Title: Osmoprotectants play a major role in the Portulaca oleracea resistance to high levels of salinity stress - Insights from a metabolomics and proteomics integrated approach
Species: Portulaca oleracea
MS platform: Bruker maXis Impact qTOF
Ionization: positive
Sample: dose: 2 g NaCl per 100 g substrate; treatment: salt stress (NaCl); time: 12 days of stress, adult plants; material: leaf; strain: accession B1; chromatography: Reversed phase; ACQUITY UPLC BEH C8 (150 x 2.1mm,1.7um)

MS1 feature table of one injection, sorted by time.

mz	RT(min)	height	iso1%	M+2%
431.244	8.40	8.7e2	-	-
855.288	8.42	1.1e3	-	-
354.288	8.43	8.6e2	-	-
720.193	8.43	1.1e3	-	-
739.207	8.43	8.4e2	-	-
406.331	8.43	8.3e2	-	-
763.607	8.44	9.0e2	-	-
836.276	8.45	1.6e3	-	-
816.929	8.46	8.6e2	-	-
550.631	8.47	1.0e3	-	-
642.804	8.47	9.0e2	-	-
758.223	8.47	8.4e2	-	-
315.157	8.47	8.2e2	-	-
482.407	8.48	9.6e2	-	-
797.248	8.48	9.1e2	86	-
821.578	8.49	1.7e3	-	-
904.835	8.49	8.4e2	-	-
354.286	8.51	1.2e3	-	-
495.834	8.51	1.1e3	-	-
1012.727	8.51	8.6e2	-	-
894.320	8.51	8.2e2	-	-
351.400	8.52	1.4e3	-	-
491.840	8.53	1.2e3	-	-
522.600	8.53	9.7e2	-	-
433.404	8.53	1.9e3	-	-
411.422	8.53	1.0e3	-	-
1521.977	8.53	8.8e2	-	-
378.903	8.53	8.6e2	-	-
428.449	8.54	1.4e3	-	-
391.344	8.55	1.1e3	-	-
468.392	8.55	9.4e2	-	-
1071.273	8.55	9.4e2	-	-
739.543	8.56	1.1e3	-	-
344.229	8.57	1.2e3	-	-
859.701	8.58	1.5e3	-	-
778.569	8.59	9.1e2	-	-
300.931	8.59	8.7e2	-	-
300.896	8.62	1.2e3	-	-
324.154	8.62	9.5e2	-	-
800.650	8.63	1.2e3	-	-
785.666	8.64	1.8e3	41	-
836.617	8.64	1.2e3	-	-
758.557	8.64	9.8e2	-	-
430.914	8.64	9.0e2	-	-
790.620	8.65	1.2e3	-	-
700.844	8.65	1.1e3	-	-
570.442	8.65	9.8e2	-	-
817.263	8.65	9.4e2	-	-
568.430	8.66	2.4e3	-	-
1464.996	8.67	1.0e3	93	-
835.624	8.67	1.1e3	-	-
669.539	8.68	2.4e3	-	-
806.596	8.68	2.4e3	58	-
681.497	8.68	1.2e3	-	-
1012.728	8.68	1.1e3	-	-
867.623	8.68	1.0e3	-	-
751.540	8.68	9.8e2	-	-
897.145	8.68	9.4e2	-	-
925.767	8.68	8.6e2	-	-
830.668	8.70	1.5e3	54	-
851.597	8.70	1.2e3	-	-
700.511	8.70	1.0e3	-	-
1041.749	8.70	8.6e2	-	-
648.610	8.71	2.3e3	-	-
653.566	8.71	1.2e3	-	-
345.135	8.71	1.2e3	-	-
642.468	8.71	8.2e2	-	-
649.613	8.72	1.6e3	-	-
670.542	8.72	1.3e3	-	-
762.603	8.72	1.2e3	-	-
758.223	8.72	8.2e2	-	-
297.243	8.72	9.3e2	-	-
822.589	8.72	8.4e2	-	-
984.208	8.73	1.3e3	-	-
913.669	8.73	1.1e3	-	-
816.930	8.75	9.6e2	-	-
854.672	8.75	8.5e2	-	-
359.317	8.75	8.2e2	-	-
855.625	8.76	1.1e3	-	-
797.249	8.76	8.4e2	-	-
506.856	8.77	9.1e2	-	-
868.124	8.77	9.1e2	-	-
664.467	8.77	8.2e2	-	-
1071.268	8.78	8.4e2	-	-
378.901	8.80	1.1e3	-	-
780.560	8.80	9.2e2	-	-
623.033	8.80	8.8e2	-	-
473.831	8.82	9.4e2	-	-
887.570	8.82	2.0e3	-	-
367.114	8.84	8.1e2	-	-
393.297	8.85	1.2e3	-	-
888.575	8.85	1.1e3	-	-
409.384	8.85	1.1e3	-	-
839.103	8.85	8.4e2	-	-
766.630	8.86	1.7e3	45	-
765.623	8.87	1.8e3	-	-
859.647	8.87	1.0e3	77	-
719.858	8.87	9.0e2	-	-
875.621	8.88	1.2e3	53	-
1013.231	8.88	9.2e2	-	-
